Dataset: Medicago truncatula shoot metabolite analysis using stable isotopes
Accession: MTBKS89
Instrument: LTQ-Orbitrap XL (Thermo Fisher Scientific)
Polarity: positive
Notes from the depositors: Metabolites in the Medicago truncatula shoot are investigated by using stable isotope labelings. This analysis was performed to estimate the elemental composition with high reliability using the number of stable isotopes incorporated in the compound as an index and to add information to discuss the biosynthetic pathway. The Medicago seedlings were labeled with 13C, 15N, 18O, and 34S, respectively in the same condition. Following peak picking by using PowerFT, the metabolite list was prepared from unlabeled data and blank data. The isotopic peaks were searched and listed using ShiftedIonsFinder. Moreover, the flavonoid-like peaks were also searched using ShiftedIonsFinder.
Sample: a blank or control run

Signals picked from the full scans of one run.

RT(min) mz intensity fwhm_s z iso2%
35.63 353.230 7.9e3 76 - -
35.63 538.323 7.8e3 27 - -
35.67 481.241 8.9e3 49 - -
35.67 747.518 7.9e3 17 - -
35.71 324.202 3.2e4 34 - -
35.71 329.157 2.5e4 400 - -
35.71 282.131 1.0e4 86 - -
35.71 435.251 9.8e3 228 - -
35.71 406.280 9.7e3 64 - -
35.71 422.275 9.6e3 49 - -
35.71 329.196 8.5e3 29 - -
35.71 729.526 8.0e3 25 - -
35.75 268.116 9.5e3 49 - -
35.75 358.223 9.5e3 49 - -
35.75 294.222 9.2e3 81 - -
35.75 522.291 8.6e3 37 - -
35.75 764.544 8.6e3 27 - -
35.79 349.199 1.4e4 274 - -
35.79 200.279 1.4e4 20 - -
35.79 388.233 9.3e3 39 - -
35.79 437.215 9.2e3 71 - -
35.79 100.510 7.7e3 29 - -
35.83 374.218 1.3e4 263 - -
35.83 555.278 1.0e4 46 - -
35.83 104.030 1.0e4 20 - -
35.83 158.154 9.4e3 17 - -
35.83 393.292 9.1e3 22 - -
35.87 339.235 2.6e4 279 - -
35.87 501.267 9.7e3 56 - -
35.87 124.039 9.2e3 15 - -
35.87 600.507 8.8e3 20 - -
35.87 301.165 8.6e3 37 - -
35.87 343.212 8.5e3 53 - -
35.87 467.262 8.2e3 24 - -
35.91 577.348 9.4e3 34 - -
35.91 333.204 9.2e3 56 - -
35.91 527.247 7.7e3 22 - -
35.95 139.112 1.1e4 22 - -
35.95 404.228 9.6e3 113 - -
35.95 737.497 8.6e3 39 - -
35.99 427.213 1.2e4 520 - -
35.99 377.739 9.7e3 27 - -
35.99 391.252 8.7e3 24 - -
36.03 411.199 8.5e3 56 - -
36.07 337.162 1.1e4 182 - -
36.07 211.169 1.1e4 29 - -
36.07 447.332 1.0e4 29 - -
36.07 273.254 9.1e3 10 - -
36.07 513.267 8.4e3 36 - -
36.07 236.184 8.3e3 39 - -
36.12 382.247 1.9e4 29 - -
36.12 817.579 9.6e3 41 - -
36.12 712.490 9.5e3 19 - -
36.16 423.199 1.4e4 380 - -
36.16 367.209 1.3e4 201 - -
36.16 471.247 1.2e4 179 - -
36.16 353.193 9.6e3 29 - -
36.16 545.258 9.2e3 24 - -
36.16 531.241 8.5e3 39 - -
36.16 466.293 8.1e3 24 - -
36.20 188.083 1.8e4 12 - -
36.20 533.257 1.1e4 102 - -
36.20 851.548 8.5e3 39 - -
36.24 137.096 1.5e4 636 - -
36.24 105.042 1.4e4 180 - -
36.24 300.217 1.3e4 19 - -
36.24 453.210 1.1e4 205 - -
36.24 469.314 1.0e4 39 - -
36.24 751.540 9.0e3 27 - -
36.24 801.119 8.3e3 34 - -
36.24 285.170 7.9e3 24 - -
36.28 195.138 1.1e4 34 - -
36.32 337.219 1.7e4 258 - -
36.32 294.222 9.7e3 19 - -
36.32 356.218 9.5e3 39 - -
36.32 527.247 9.4e3 24 - -
36.32 540.302 8.3e3 29 - -
36.32 313.219 8.1e3 56 - -
36.36 406.244 1.6e4 444 - -
36.36 806.568 1.0e4 22 - -
36.36 730.539 9.2e3 43 - -
36.36 579.526 9.0e3 24 - -
36.36 409.282 8.8e3 27 - -
36.36 910.530 7.9e3 17 - -
36.40 127.112 1.5e4 14 - -
36.40 427.292 1.0e4 14 - -
36.40 587.333 9.9e3 53 - -
36.40 220.935 7.7e3 12 - -
36.44 364.270 2.7e4 300 - -
36.44 431.244 2.1e4 75 - -
36.44 145.122 2.1e4 14 - -
36.44 281.095 1.5e4 10 - -
36.44 393.292 1.0e4 22 - -
36.44 490.302 1.0e4 27 - -
36.44 283.225 9.1e3 29 - -
36.44 395.168 8.4e3 39 - -
36.44 460.295 7.8e3 17 - -
36.44 607.361 7.8e3 42 - -
36.48 243.178 1.5e4 61 - -
36.48 392.265 1.4e4 40 - -
36.48 248.144 9.8e3 44 - -
36.48 468.281 8.6e3 56 - -
36.48 337.274 7.9e3 17 - -
36.52 462.270 1.4e4 98 - -
36.52 577.360 1.2e4 24 - -
36.52 524.307 1.1e4 92 - -
36.52 446.275 1.1e4 22 - -
36.52 568.333 8.9e3 24 - -
36.56 251.128 1.9e4 12 - -
36.56 255.196 1.2e4 94 - -
36.56 283.154 1.1e4 30 - -
36.56 261.149 1.1e4 105 - -
36.56 406.262 1.1e4 162 - -
36.56 711.460 1.0e4 29 - -
36.56 1121.998 1.0e4 43 - -
36.56 729.527 9.5e3 39 - -
36.56 722.497 9.0e3 46 - -
36.56 169.122 8.2e3 29 - -
36.56 608.364 8.0e3 29 - -
36.60 362.254 1.1e4 391 - -
36.60 329.232 9.8e3 70 - -
36.60 761.577 9.6e3 25 - -
36.60 819.595 8.7e3 28 - -
36.60 566.318 8.6e3 27 - -
36.60 220.629 8.5e3 66 - -
36.60 603.366 8.1e3 31 - -
36.64 411.199 9.9e3 34 - -
36.64 675.487 9.1e3 27 - -
36.64 157.122 8.0e3 12 - -
36.68 376.233 2.8e4 393 - -
36.68 854.566 1.1e4 57 - -
36.68 758.635 7.8e3 17 - -
36.72 450.270 2.3e4 753 - -
36.72 327.217 1.6e4 274 - -
36.72 353.230 1.3e4 43 - -
36.72 309.206 1.2e4 237 - -
36.72 390.213 1.2e4 119 - -
36.72 334.223 9.7e3 29 - -
36.72 536.307 9.4e3 21 - -
36.76 272.222 3.0e4 9 - -
36.76 777.668 8.4e3 32 - -
36.76 722.470 8.3e3 18 - -
36.80 419.316 1.1e4 16 - -
36.80 701.476 1.0e4 25 - -
36.84 386.254 1.1e4 13 - -
36.84 910.529 8.8e3 19 - -
36.84 720.466 8.6e3 11 - -
36.84 508.276 8.5e3 30 - -
36.84 241.144 8.3e3 49 - -
36.84 531.242 8.0e3 24 - -
36.87 255.232 1.1e4 16 - -
36.87 188.633 9.0e3 53 - -
36.87 287.162 8.8e3 11 - -
36.87 188.610 8.6e3 34 - -
36.87 158.003 8.4e3 32 - -
36.91 115.112 1.8e4 20 - -
36.91 344.243 1.3e4 217 - -
36.91 188.617 1.1e4 103 - -
36.91 132.004 9.1e3 32 - -
36.91 397.754 8.4e3 15 - -
36.91 188.640 8.4e3 25 - -
36.94 333.204 1.3e4 65 - -
36.94 188.624 9.7e3 174 - -
36.94 188.637 9.6e3 58 - -
36.94 360.202 9.6e3 59 - -
36.94 188.624 9.4e3 134 - -
36.94 188.616 9.2e3 32 - -
36.94 299.258 8.6e3 65 - -
36.98 333.159 1.2e4 11 - -
36.98 490.302 1.2e4 32 - -
36.98 723.482 1.2e4 95 - -
36.98 427.292 9.3e3 15 - -
36.98 188.612 8.7e3 27 - -
37.02 249.211 2.8e4 13 - -
37.02 200.288 1.5e4 40 - -
37.02 276.175 9.9e3 23 - -
37.02 469.314 9.4e3 87 - -
37.02 104.030 9.4e3 20 - -
37.02 226.159 8.9e3 13 - -
37.02 566.318 8.9e3 22 - -
37.02 469.205 8.8e3 11 - -
37.02 121.101 8.5e3 44 - -
37.02 787.480 8.0e3 27 - -
37.05 125.096 9.2e3 34 - -
37.05 127.112 8.7e3 44 - -
37.05 1221.991 8.2e3 20 - -
37.05 457.241 8.2e3 25 - -
37.05 855.500 7.9e3 29 - -
37.05 128.107 7.7e3 16 - -
37.09 325.201 1.4e4 466 - -
37.09 801.149 8.2e3 53 - -
37.09 585.289 8.2e3 23 - -
37.13 343.212 1.4e4 51 - -
37.13 241.180 1.3e4 253 - -
37.13 267.159 1.1e4 85 - -
37.13 199.988 1.0e4 65 - -
37.13 248.144 9.7e3 44 - -
37.13 229.143 9.5e3 36 - -
37.17 337.235 1.4e4 96 - -
37.17 299.240 9.5e3 31 - -
37.17 806.556 9.2e3 16 - -
37.21 109.101 1.1e4 89 - -
37.21 806.568 1.1e4 19 - -
37.21 194.118 8.7e3 19 - -
37.21 188.636 7.7e3 29 - -
37.25 374.254 8.0e3 21 - -
37.25 356.234 8.0e3 22 - -
37.29 422.257 9.6e3 14 - -
37.29 205.642 8.7e3 34 - -
37.29 574.492 8.1e3 26 - -
37.33 239.164 1.3e4 158 - -
37.33 384.263 1.1e4 85 - -
37.33 255.232 1.0e4 38 - -
37.33 374.244 8.2e3 24 - -
37.33 757.632 7.9e3 17 - -
37.37 253.180 1.5e4 124 - -
37.37 139.112 1.1e4 24 - -
37.37 675.487 1.1e4 43 - -
37.37 508.276 8.1e3 14 - -
37.37 533.258 8.0e3 30 - -
37.41 283.191 1.8e4 33 - -
37.41 171.102 1.5e4 526 - -
37.41 427.230 1.4e4 183 - -
37.41 300.217 1.2e4 10 - -
37.41 379.228 1.1e4 26 - -
37.41 768.565 1.1e4 85 - -
37.41 589.284 1.1e4 24 - -
37.41 332.280 8.7e3 31 - -
37.41 388.233 7.8e3 31 - -
37.45 388.270 1.3e4 94 - -
37.45 1121.998 1.1e4 29 - -
37.49 446.275 1.0e4 29 - -
37.49 513.231 9.5e3 41 - -
37.49 583.381 8.3e3 17 - -
37.49 225.149 8.1e3 17 - -
37.53 854.566 1.3e4 31 - -
37.53 220.629 9.9e3 26 - -
37.53 392.265 9.7e3 24 - -
37.53 422.239 8.2e3 50 - -
37.57 328.248 1.8e4 324 - -
37.57 522.291 1.3e4 139 - -
37.57 351.178 1.2e4 117 - -
37.57 325.162 1.0e4 141 - -
37.57 475.288 9.2e3 17 - -
37.57 337.162 8.6e3 29 - -
37.61 347.207 2.2e4 12 - -
37.61 329.196 1.5e4 43 - -
37.61 157.122 1.3e4 26 - -
37.61 448.291 1.2e4 116 - -
37.61 569.294 1.0e4 12 - -
37.61 390.213 1.0e4 21 - -
37.61 447.332 8.5e3 17 - -
37.61 672.468 8.5e3 26 - -
37.61 210.128 8.3e3 31 - -
37.65 318.191 2.8e4 110 - -
37.65 470.333 2.5e4 24 - -
37.65 402.249 1.2e4 29 - -
37.65 179.064 1.2e4 106 - -
37.65 313.162 1.1e4 57 - -
37.65 422.257 1.0e4 14 - -
37.65 276.175 9.8e3 31 - -
37.65 255.944 8.9e3 45 - -
37.65 635.392 8.8e3 17 - -
37.69 219.621 1.2e4 19 - -
37.69 314.269 1.1e4 21 - -
37.69 360.202 9.6e3 48 - -
37.69 291.196 8.8e3 17 - -
37.73 467.262 9.1e3 38 - -
37.73 910.529 9.1e3 50 - -
37.73 566.318 8.3e3 26 - -
37.73 746.506 8.0e3 48 - -
37.77 420.260 3.1e4 421 - -
37.77 485.288 1.3e4 192 - -
37.77 279.126 1.2e4 180 - -
37.77 139.018 1.0e4 31 - -
37.77 606.385 9.4e3 12 - -
37.77 117.091 7.7e3 19 - -
37.80 434.275 1.4e4 423 - -
37.80 495.257 8.8e3 33 - -
37.84 212.631 1.2e4 26 - -
37.88 285.225 1.3e4 198 - -
37.88 527.247 1.3e4 169 - -
37.88 722.470 1.1e4 29 - -
37.88 353.230 7.9e3 9 - -
37.92 855.500 1.1e4 31 - -
37.92 285.170 9.8e3 113 - -
37.92 607.361 9.3e3 57 - -
37.92 247.167 8.2e3 19 - -
37.92 248.144 7.9e3 24 - -
37.96 363.293 2.8e4 318 - -
37.96 453.210 1.4e4 176 - -
37.96 368.218 1.3e4 94 - -
37.96 144.982 1.3e4 36 - -
37.96 255.196 1.2e4 64 - -
37.96 731.487 1.2e4 31 - -
37.96 568.333 1.1e4 62 - -
37.96 464.249 1.1e4 26 - -
37.96 490.302 1.0e4 66 - -
37.96 353.193 1.0e4 19 - -
37.96 341.197 1.0e4 137 - -
38.00 510.291 2.5e4 64 - -
38.00 569.294 9.6e3 33 - -
38.00 422.275 9.1e3 31 - -
38.04 448.255 1.7e4 554 - -
38.04 221.637 1.5e4 372 - -
38.04 460.291 9.7e3 28 - -
38.04 337.162 9.3e3 17 - -
38.04 773.655 9.0e3 38 - -
38.04 345.263 8.3e3 26 - -
38.08 387.199 2.8e4 21 - -
38.08 448.291 9.9e3 12 - -
38.08 332.280 9.8e3 28 - -
38.08 520.312 8.3e3 55 - -
38.08 788.606 7.9e3 35 - -
38.12 511.252 1.4e4 353 - -
38.12 409.754 9.8e3 21 - -
38.12 393.292 9.5e3 9 - -
38.12 224.186 9.3e3 24 - -
38.12 592.369 9.2e3 78 - -
38.12 603.299 8.9e3 17 - -
38.16 720.466 1.3e4 55 - -
38.16 439.194 1.2e4 296 - -
38.16 437.215 1.1e4 68 - -
38.16 457.241 9.7e3 38 - -
38.16 379.228 8.8e3 14 - -
38.20 439.231 1.4e4 534 - -
38.20 770.571 1.3e4 76 - -
38.20 333.204 1.3e4 19 - -
38.20 229.142 1.0e4 33 - -
38.20 1221.991 9.8e3 64 - -
38.20 188.608 7.9e3 19 - -
38.24 589.284 1.6e4 75 - -
38.24 458.279 1.3e4 73 - -
38.24 538.323 1.2e4 68 - -
38.24 319.224 1.1e4 19 - -
38.24 447.332 1.0e4 14 - -
38.24 446.275 9.9e3 19 - -
38.24 722.470 8.7e3 16 - -
38.28 407.256 1.9e4 511 - -
38.28 200.292 1.5e4 52 - -
38.28 404.228 1.2e4 59 - -
38.28 427.230 1.1e4 101 - -
38.28 212.631 1.0e4 16 - -
38.28 589.351 9.2e3 62 - -
38.28 188.630 8.9e3 38 - -
38.28 210.128 8.1e3 31 - -
38.32 283.191 2.1e4 14 - -
38.32 199.988 9.2e3 21 - -
38.32 508.276 9.0e3 24 - -
38.32 801.165 8.5e3 50 - -
38.36 534.328 1.2e4 61 - -
38.36 403.233 1.1e4 89 - -
38.36 395.204 9.2e3 12 - -
38.36 707.487 9.0e3 17 - -
38.40 188.641 8.1e3 16 - -
38.40 188.638 8.1e3 33 - -
38.43 341.233 1.1e4 19 - -
38.43 427.194 9.9e3 45 - -
38.43 399.767 9.7e3 16 - -
38.43 188.611 8.3e3 64 - -
38.43 294.222 7.7e3 28 - -
38.47 855.500 1.2e4 21 - -
38.47 197.117 1.1e4 122 - -
38.47 870.601 1.0e4 19 - -
38.47 314.269 1.0e4 14 - -
38.47 299.240 9.9e3 14 - -
38.47 469.205 9.7e3 21 - -
38.51 247.190 1.3e4 9 - -
38.51 410.239 1.1e4 95 - -
38.55 269.173 1.7e4 19 - -
38.55 307.188 1.4e4 16 - -
38.55 581.345 1.4e4 288 - -
38.55 264.217 1.4e4 12 - -
38.55 1121.998 1.1e4 54 - -
38.55 624.360 8.1e3 35 - -
38.59 247.167 9.3e3 21 - -
38.59 480.281 9.1e3 24 - -
38.63 285.206 1.9e4 28 - -
38.63 722.497 1.2e4 40 - -
38.63 402.249 1.1e4 45 - -
38.63 446.275 9.5e3 35 - -
38.67 257.193 1.5e4 177 - -
38.67 339.142 1.3e4 197 - -
38.67 330.264 1.3e4 47 - -
38.67 512.307 1.0e4 28 - -
38.71 471.247 1.4e4 303 - -
38.71 533.257 1.3e4 21 - -
38.71 412.272 1.3e4 52 - -
38.71 205.642 1.2e4 47 - -
38.71 672.469 1.1e4 49 - -
38.71 125.096 1.1e4 70 - -
38.71 267.196 9.5e3 45 - -
38.71 239.164 9.3e3 37 - -
38.71 574.492 8.5e3 45 - -
38.71 195.138 8.5e3 44 - -
38.75 306.183 2.5e4 14 - -
38.75 249.109 1.6e4 40 - -
38.79 349.165 2.6e4 9 - -
38.79 367.176 2.5e4 9 - -
38.79 333.204 1.4e4 58 - -
